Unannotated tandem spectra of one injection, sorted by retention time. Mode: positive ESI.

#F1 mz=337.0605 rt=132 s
132.051(7)  138.074(7)  146.107(4)  160.077(3)  175.062(22)  178.067(3)  203.109(100)  204.028(71)  217.091(67)  221.087(13)  233.111(22)  247.104(93)  248.110(3)  275.111(8)  278.125(3)  279.133(63)  291.072(14)  293.122(12)

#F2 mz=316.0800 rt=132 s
136.155(17)  138.164(33)  154.123(22)  156.134(15)  163.186(10)  181.200(13)  183.097(16)  195.098(19)  207.129(9)  211.124(30)  213.159(9)  225.164(17)  239.157(100)  253.172(32)  255.206(10)  256.206(40)  258.137(29)  271.144(37)

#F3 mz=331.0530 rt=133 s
225.073(11)  269.112(26)  271.080(3)  287.134(100)

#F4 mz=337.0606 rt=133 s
132.059(7)  138.115(7)  146.082(4)  160.189(3)  175.082(23)  178.088(4)  203.121(100)  204.063(71)  217.116(66)  221.096(11)  233.114(20)  235.112(4)  247.116(93)  275.172(7)  279.160(64)  291.149(15)  293.205(13)  319.137(3)

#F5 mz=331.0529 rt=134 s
225.080(12)  251.097(2)  269.108(30)  271.142(4)  287.113(100)  313.263(2)

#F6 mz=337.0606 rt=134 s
132.031(9)  138.080(6)  146.061(4)  160.070(3)  175.065(23)  178.020(4)  203.088(100)  204.008(70)  217.064(67)  221.085(13)  233.062(21)  235.085(3)  247.094(91)  275.107(7)  277.101(3)  279.107(65)  291.069(14)  293.138(12)

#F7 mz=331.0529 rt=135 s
225.124(12)  269.169(28)  271.146(3)  287.180(100)  313.290(2)

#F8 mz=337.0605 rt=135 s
132.021(8)  138.077(7)  146.064(5)  160.150(3)  175.070(22)  178.033(4)  203.091(100)  204.016(72)  217.071(64)  221.081(12)  233.080(21)  235.108(3)  247.103(94)  275.117(6)  277.101(3)  279.132(65)  291.103(15)  293.142(12)

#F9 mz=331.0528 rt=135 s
225.086(13)  269.122(28)  287.117(100)

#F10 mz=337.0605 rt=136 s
132.086(7)  138.151(7)  146.073(4)  160.104(3)  175.143(23)  178.070(4)  203.157(100)  204.080(73)  217.114(64)  221.154(11)  233.132(20)  235.165(3)  247.156(94)  275.191(7)  277.237(2)  279.167(61)  291.143(15)  293.157(13)

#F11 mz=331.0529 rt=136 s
225.053(10)  269.100(26)  271.098(3)  287.115(100)

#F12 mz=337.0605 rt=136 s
132.055(8)  138.112(8)  146.130(4)  160.068(4)  175.081(21)  178.038(4)  203.113(100)  204.043(76)  217.107(67)  221.109(13)  233.098(20)  235.175(4)  247.121(99)  275.126(8)  279.141(70)  291.160(18)  293.167(13)  319.078(3)

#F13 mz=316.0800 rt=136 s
136.165(17)  138.159(31)  154.124(21)  156.148(16)  163.165(9)  181.186(12)  183.076(14)  195.097(18)  207.107(9)  211.124(30)  213.126(9)  225.151(16)  239.138(100)  253.169(32)  255.194(9)  256.257(41)  258.144(27)  271.146(35)

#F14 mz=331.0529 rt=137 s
225.091(13)  243.201(2)  251.132(2)  269.128(26)  271.032(3)  287.178(100)

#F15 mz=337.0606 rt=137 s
132.041(8)  138.104(7)  146.068(4)  160.047(4)  175.062(24)  178.036(5)  203.100(99)  204.029(75)  217.101(71)  221.102(12)  233.092(22)  235.122(3)  247.140(100)  275.149(8)  278.184(3)  279.138(71)  291.076(16)  293.158(12)

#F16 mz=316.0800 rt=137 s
136.174(17)  138.147(33)  154.120(23)  156.122(16)  163.173(9)  168.184(8)  183.080(14)  195.093(18)  207.115(8)  211.106(33)  213.152(10)  225.151(16)  239.129(100)  253.180(35)  255.177(10)  256.205(35)  258.129(24)  271.139(34)

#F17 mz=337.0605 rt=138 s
132.018(6)  138.095(6)  146.043(5)  160.040(3)  175.071(23)  177.992(3)  203.086(100)  204.009(68)  205.036(3)  217.100(66)  221.063(13)  233.092(22)  235.069(3)  247.093(97)  275.134(8)  279.107(62)  291.113(14)  293.128(12)

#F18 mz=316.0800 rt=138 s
154.145(20)  156.180(16)  166.201(3)  168.191(7)  183.110(10)  195.137(18)  199.169(4)  207.161(8)  211.160(30)  213.164(8)  225.182(14)  239.195(100)  240.176(5)  253.215(32)  255.234(9)  258.191(15)  271.152(33)  297.121(4)

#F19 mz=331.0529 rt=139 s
225.100(12)  269.118(24)  287.137(100)

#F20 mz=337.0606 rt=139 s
132.023(7)  138.088(7)  146.072(4)  160.026(4)  175.066(20)  178.050(4)  203.095(100)  204.017(68)  217.070(61)  221.079(11)  233.084(21)  235.093(3)  247.130(95)  275.109(7)  279.133(64)  291.131(17)  293.127(13)  319.135(3)

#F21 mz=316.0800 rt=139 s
136.172(16)  138.173(33)  154.138(23)  156.146(16)  163.200(10)  181.209(14)  183.093(14)  195.125(19)  207.134(8)  211.140(31)  213.154(9)  225.165(16)  239.167(100)  240.154(8)  253.210(32)  255.259(10)  258.164(25)  271.182(35)

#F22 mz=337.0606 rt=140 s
132.035(6)  138.106(7)  146.030(4)  160.071(3)  175.089(24)  178.034(4)  203.094(100)  204.029(67)  213.083(3)  217.065(62)  221.088(12)  233.063(19)  247.105(93)  275.126(8)  277.124(4)  279.135(61)  291.106(15)  293.119(12)

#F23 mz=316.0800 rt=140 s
124.155(5)  138.185(33)  154.148(24)  156.172(17)  168.183(7)  183.096(14)  195.135(18)  199.156(5)  207.162(9)  211.146(30)  213.174(9)  225.189(16)  239.192(100)  240.203(7)  253.213(32)  255.255(10)  258.156(24)  271.178(36)

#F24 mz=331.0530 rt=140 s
225.092(14)  269.108(28)  271.114(2)  287.122(100)  287.754(5)

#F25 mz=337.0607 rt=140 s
132.146(7)  138.125(6)  146.049(4)  160.083(3)  175.070(22)  178.028(4)  203.103(100)  204.049(69)  217.083(63)  221.121(12)  233.095(18)  247.105(89)  275.122(7)  277.109(3)  279.149(63)  291.134(12)  293.169(11)  319.135(3)

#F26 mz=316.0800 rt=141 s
154.143(23)  156.181(17)  168.191(7)  181.212(11)  183.118(16)  195.168(19)  199.141(5)  207.155(10)  211.176(30)  213.195(9)  225.202(16)  239.178(100)  240.152(9)  253.231(30)  255.231(9)  258.208(23)  271.180(35)  297.196(4)

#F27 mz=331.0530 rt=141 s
225.072(14)  269.123(29)  271.060(4)  287.153(100)

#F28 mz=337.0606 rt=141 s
132.102(8)  138.125(7)  146.093(5)  160.193(3)  175.109(24)  178.091(4)  203.123(100)  204.050(73)  217.099(67)  221.113(12)  233.112(21)  235.127(3)  247.136(100)  275.172(8)  278.124(3)  279.148(69)  291.134(17)  293.158(13)

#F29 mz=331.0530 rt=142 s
225.117(12)  251.192(2)  269.094(27)  271.106(3)  287.133(100)

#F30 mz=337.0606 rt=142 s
132.038(8)  138.161(7)  146.054(4)  160.069(4)  175.088(23)  178.054(5)  203.100(100)  204.019(69)  213.066(3)  217.069(66)  221.099(12)  233.106(20)  235.089(4)  247.113(97)  275.140(7)  279.121(66)  291.109(15)  293.105(13)

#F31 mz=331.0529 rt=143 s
225.085(12)  251.166(2)  269.134(30)  271.103(3)  287.188(100)

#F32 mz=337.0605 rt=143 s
132.032(7)  138.079(7)  146.034(4)  160.063(3)  175.094(23)  178.070(5)  203.098(100)  204.029(66)  213.071(3)  217.113(66)  221.101(11)  233.088(20)  235.132(3)  247.129(90)  275.110(8)  279.125(63)  291.139(16)  293.144(12)

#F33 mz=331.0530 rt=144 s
225.081(12)  243.149(2)  269.122(30)  271.095(3)  287.165(100)

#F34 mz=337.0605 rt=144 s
132.042(6)  138.109(7)  146.076(5)  160.066(4)  175.089(23)  178.058(4)  203.111(100)  204.040(71)  217.074(66)  221.105(12)  233.115(21)  235.118(3)  247.116(93)  275.110(7)  279.131(66)  291.139(17)  293.170(13)  319.213(3)

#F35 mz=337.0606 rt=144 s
132.051(8)  138.125(6)  146.063(5)  160.119(3)  175.090(23)  178.049(4)  203.103(100)  204.038(68)  213.123(3)  217.102(65)  221.082(11)  233.120(21)  235.054(3)  247.138(96)  275.154(8)  279.140(70)  291.115(15)  293.172(12)

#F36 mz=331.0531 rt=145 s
225.111(13)  269.129(26)  271.149(3)  287.157(100)  313.359(2)

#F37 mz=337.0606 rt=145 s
132.055(8)  138.068(7)  146.115(4)  160.076(3)  175.061(24)  178.011(4)  203.076(100)  203.998(73)  217.067(68)  221.101(13)  233.057(18)  235.083(3)  247.087(99)  275.116(7)  279.108(64)  291.090(15)  293.136(13)  319.127(3)

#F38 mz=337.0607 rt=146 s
132.079(7)  138.121(7)  146.108(4)  160.096(3)  175.086(27)  177.993(4)  203.116(100)  204.058(76)  217.128(65)  221.135(13)  233.117(22)  235.185(4)  247.149(97)  275.184(7)  279.185(69)  291.161(16)  293.176(12)  319.257(3)

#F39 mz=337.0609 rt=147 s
132.070(8)  138.125(6)  146.069(4)  160.075(3)  175.078(23)  178.067(4)  203.120(100)  204.045(69)  217.114(66)  221.110(11)  233.108(21)  235.127(4)  247.127(90)  275.131(7)  277.109(3)  279.179(63)  291.139(17)  293.176(13)

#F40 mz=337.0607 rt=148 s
132.059(7)  138.113(7)  146.058(3)  160.092(3)  175.093(23)  178.054(4)  203.128(100)  204.041(69)  217.066(62)  221.101(12)  233.117(20)  235.115(3)  247.100(92)  275.147(7)  277.087(3)  279.147(61)  291.101(17)  293.139(14)

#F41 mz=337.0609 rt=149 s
132.035(7)  138.116(7)  146.039(4)  160.099(3)  175.039(23)  178.035(4)  203.093(100)  203.985(68)  217.067(67)  221.090(11)  233.065(20)  235.181(4)  247.091(96)  275.090(6)  277.131(3)  279.088(65)  291.085(16)  293.104(12)

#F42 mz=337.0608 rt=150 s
132.030(7)  138.064(7)  145.985(4)  175.060(23)  178.027(5)  203.074(100)  204.010(73)  213.050(3)  217.064(68)  221.073(12)  233.058(21)  235.067(3)  247.086(96)  275.082(7)  279.090(66)  291.116(17)  293.127(13)  319.112(3)

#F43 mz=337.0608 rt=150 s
132.042(8)  138.073(6)  146.038(4)  160.060(4)  175.053(23)  178.014(5)  203.084(100)  204.012(71)  213.056(3)  217.074(65)  221.063(11)  233.074(20)  235.075(3)  247.094(96)  275.080(6)  279.104(66)  291.099(16)  293.137(13)

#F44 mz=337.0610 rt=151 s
132.084(7)  146.115(5)  175.106(23)  178.079(4)  203.128(100)  204.061(71)  213.103(3)  217.108(67)  221.106(13)  233.126(21)  235.123(4)  247.147(98)  275.155(8)  277.143(3)  279.174(65)  291.131(16)  293.182(13)  319.169(4)

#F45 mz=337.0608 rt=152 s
132.054(7)  138.123(7)  146.069(4)  160.090(3)  175.108(23)  178.044(4)  203.106(100)  204.028(66)  217.082(62)  221.089(11)  233.076(20)  235.152(3)  247.117(92)  275.157(6)  277.162(3)  279.110(62)  291.106(16)  293.129(12)

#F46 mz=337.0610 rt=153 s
132.054(8)  138.116(7)  146.036(4)  160.072(4)  175.074(23)  178.068(4)  203.099(100)  204.017(71)  217.075(68)  221.092(11)  233.105(19)  247.122(97)  275.146(8)  277.072(3)  279.131(64)  291.122(16)  293.140(13)  319.151(4)

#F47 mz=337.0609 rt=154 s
132.063(8)  138.132(6)  146.081(5)  175.099(23)  178.094(4)  203.115(100)  204.050(66)  213.134(3)  217.097(68)  221.117(12)  233.137(21)  235.231(4)  247.137(95)  275.123(7)  277.106(3)  279.142(64)  291.141(16)  293.165(13)

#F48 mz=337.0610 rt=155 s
132.082(7)  138.119(7)  146.056(5)  160.110(3)  175.137(26)  178.081(5)  203.103(100)  204.050(68)  213.125(3)  217.104(64)  221.095(11)  233.114(19)  235.134(4)  247.146(94)  275.184(8)  279.126(67)  291.128(17)  293.149(14)

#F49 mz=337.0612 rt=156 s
132.082(8)  138.116(6)  146.107(4)  160.100(3)  175.105(24)  178.042(4)  203.115(100)  204.064(70)  217.117(67)  221.134(13)  233.100(21)  247.117(96)  275.168(7)  277.122(3)  279.140(64)  291.114(16)  293.167(13)  319.143(3)

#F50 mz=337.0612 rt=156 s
132.026(7)  138.108(7)  146.062(4)  160.085(3)  175.078(23)  178.034(4)  203.094(100)  203.997(68)  217.079(66)  221.084(12)  233.088(19)  235.100(3)  247.098(91)  275.108(6)  279.095(62)  291.102(16)  293.143(15)  319.157(3)

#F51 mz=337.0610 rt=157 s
132.064(8)  138.127(7)  146.073(4)  160.101(4)  175.103(26)  178.132(3)  203.122(100)  204.054(72)  217.115(69)  221.112(13)  233.102(20)  235.148(4)  247.133(97)  275.146(7)  279.139(68)  291.130(16)  293.195(14)  319.219(3)

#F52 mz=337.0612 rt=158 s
132.053(8)  138.091(7)  146.059(5)  160.094(3)  175.081(23)  178.044(4)  203.103(100)  204.017(71)  217.070(69)  221.093(11)  233.103(20)  247.097(93)  275.103(7)  277.105(3)  279.108(65)  291.122(16)  293.143(16)  319.093(4)

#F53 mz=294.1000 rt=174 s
132.096(16)  133.076(7)  160.079(100)  161.061(59)  247.122(8)  248.158(9)

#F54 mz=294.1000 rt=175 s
132.126(17)  133.125(12)  160.116(100)  161.060(78)  247.171(7)  248.173(15)

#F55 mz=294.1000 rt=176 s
132.108(17)  133.110(8)  160.098(100)  161.068(57)  247.193(9)  248.142(8)

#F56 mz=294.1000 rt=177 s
132.112(18)  133.071(8)  160.059(100)  161.050(71)  247.169(7)  248.133(12)

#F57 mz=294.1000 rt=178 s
132.121(18)  133.095(9)  160.075(100)  161.050(79)  247.172(7)  248.136(13)

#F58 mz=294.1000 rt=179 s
132.093(16)  133.075(9)  160.101(100)  161.056(79)  247.137(6)  248.129(13)

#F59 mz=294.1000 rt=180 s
132.076(18)  133.086(10)  160.065(100)  161.045(80)  247.139(5)  248.116(12)

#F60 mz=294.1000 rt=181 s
132.099(17)  133.096(7)  160.050(100)  161.045(59)  247.176(8)  248.171(9)

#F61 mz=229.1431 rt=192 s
70.097(5)  111.123(8)  129.102(34)  141.162(4)  142.138(21)  147.102(40)  170.175(3)  185.113(2)  193.144(14)  201.121(3)  211.154(100)

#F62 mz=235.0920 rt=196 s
132.094(4)  160.113(46)  171.119(14)  189.113(100)  199.055(13)

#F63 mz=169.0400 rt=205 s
109.119(6)  123.131(10)  125.105(9)  126.097(7)  127.086(6)  133.058(4)  137.129(5)  141.034(100)  142.005(2)  151.105(31)  152.040(39)

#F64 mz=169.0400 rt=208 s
109.150(5)  125.099(6)  126.080(8)  127.165(6)  133.165(2)  137.055(4)  141.073(100)  142.085(3)  151.096(23)  152.070(38)

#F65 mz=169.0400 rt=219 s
109.100(4)  111.149(3)  123.108(8)  125.123(6)  126.019(8)  127.052(5)  133.085(2)  137.072(4)  141.029(100)  141.990(4)  151.085(18)  151.987(40)

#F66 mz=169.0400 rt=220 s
109.126(3)  125.073(6)  126.052(9)  127.024(3)  137.012(2)  141.042(100)  142.046(3)  151.081(19)  152.021(38)

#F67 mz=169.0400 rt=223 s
109.147(3)  111.148(2)  123.089(6)  125.134(6)  126.103(6)  127.041(5)  137.123(3)  141.010(100)  142.086(2)  151.053(14)  152.007(32)

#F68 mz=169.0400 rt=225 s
123.126(7)  125.114(4)  126.052(9)  127.044(5)  137.105(3)  141.060(100)  142.089(4)  151.037(17)  151.998(38)

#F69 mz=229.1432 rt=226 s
111.151(7)  129.102(33)  141.117(5)  142.154(17)  147.091(39)  170.102(2)  183.046(2)  193.167(13)  211.149(100)

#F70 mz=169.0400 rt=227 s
123.138(7)  125.084(5)  126.096(9)  127.086(6)  137.081(5)  141.021(100)  142.101(3)  151.093(22)  152.027(40)

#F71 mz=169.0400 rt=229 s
111.145(4)  123.129(8)  125.129(8)  126.154(9)  127.092(6)  137.095(3)  141.045(100)  151.076(17)  152.003(38)

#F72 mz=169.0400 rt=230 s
99.116(2)  109.120(5)  123.087(7)  125.110(6)  126.028(8)  127.001(7)  133.085(4)  137.085(3)  141.028(100)  142.088(4)  151.064(22)  152.000(35)

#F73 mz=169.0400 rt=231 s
123.129(9)  125.063(8)  126.081(9)  127.051(8)  133.104(3)  137.105(5)  141.053(100)  151.056(24)  152.021(37)

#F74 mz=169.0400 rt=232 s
109.115(6)  111.142(5)  123.108(11)  125.087(8)  126.072(8)  127.021(8)  133.136(2)  137.122(7)  141.063(100)  142.067(2)  151.072(30)  152.051(39)

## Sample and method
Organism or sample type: Homo sapiens
Mass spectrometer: LTQ Orbitrap Velos (Thermo Scientific)
Sample: material: maternal plasma
Data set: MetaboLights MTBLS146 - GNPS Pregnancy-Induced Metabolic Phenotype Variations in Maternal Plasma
